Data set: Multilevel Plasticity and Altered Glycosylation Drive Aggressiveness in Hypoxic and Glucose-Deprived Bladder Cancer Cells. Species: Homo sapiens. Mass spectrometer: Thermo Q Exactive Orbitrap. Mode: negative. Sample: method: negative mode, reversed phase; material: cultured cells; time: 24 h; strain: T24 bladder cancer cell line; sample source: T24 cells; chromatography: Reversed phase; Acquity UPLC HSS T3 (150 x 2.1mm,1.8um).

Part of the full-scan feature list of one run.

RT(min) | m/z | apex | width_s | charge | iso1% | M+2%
13.80 | 368.2429 | 4.1e4 | 16 | - | - | -
13.80 | 135.9390 | 3.9e4 | 35 | - | - | -
13.80 | 178.9935 | 3.7e4 | 12 | - | - | -
13.82 | 747.5207 | 3.1e5 | 185 | 1 | 58 | -
13.82 | 819.5207 | 1.7e5 | 57 | 1 | 47 | -
13.82 | 511.3057 | 1.6e5 | 28 | 1 | 31 | -
13.82 | 816.5348 | 4.3e4 | 16 | - | - | -
13.82 | 849.5968 | 4.1e4 | 31 | - | - | -
13.84 | 248.0806 | 2.3e5 | 20 | 2 | 27 | -
13.84 | 843.5537 | 8.6e4 | 76 | 1 | 52 | -
13.84 | 156.9911 | 6.9e4 | 12 | - | - | -
13.84 | 150.0302 | 6.0e4 | 133 | - | - | -
13.84 | 771.5211 | 5.7e4 | 136 | - | - | -
13.84 | 148.0255 | 4.6e4 | 44 | - | - | -
13.86 | 128.9960 | 1.6e5 | 7 | - | - | -
13.86 | 366.9857 | 4.7e4 | 60 | - | - | -
13.86 | 127.0141 | 3.8e4 | 15 | - | - | -
13.86 | 112.9803 | 3.6e4 | 36 | - | - | -
13.86 | 101.9823 | 3.5e4 | 17 | - | - | -
13.88 | 346.8728 | 5.7e4 | 136 | - | - | -
13.88 | 229.9979 | 5.7e4 | 128 | - | - | -
13.88 | 185.0578 | 3.5e4 | 9 | - | - | -
13.91 | 826.5643 | 1.5e5 | 97 | - | - | -
13.91 | 154.9649 | 4.7e4 | 104 | - | - | -
13.91 | 135.0423 | 4.4e4 | 17 | - | - | -
13.91 | 212.9793 | 4.1e4 | 19 | - | - | -
13.93 | 116.9332 | 1.2e5 | 19 | - | - | -
13.93 | 127.0004 | 4.2e4 | 13 | - | - | -
13.95 | 196.8531 | 4.4e4 | 32 | - | - | -
13.95 | 153.8680 | 3.8e4 | 35 | - | - | -
13.97 | 313.0795 | 5.0e4 | 68 | - | - | -
13.97 | 537.3219 | 4.7e4 | 24 | - | - | -
13.97 | 182.9819 | 4.5e4 | 49 | - | - | -
13.97 | 199.0491 | 3.9e4 | 27 | - | - | -
13.97 | 186.9143 | 3.8e4 | 16 | - | - | -
14.00 | 827.5665 | 7.8e4 | 95 | - | - | -
14.00 | 174.0015 | 5.4e4 | 45 | - | - | -
14.00 | 134.8898 | 4.4e4 | 12 | - | - | -
14.00 | 116.9243 | 4.2e4 | 32 | - | - | -
14.00 | 98.9548 | 3.9e4 | 28 | - | - | -
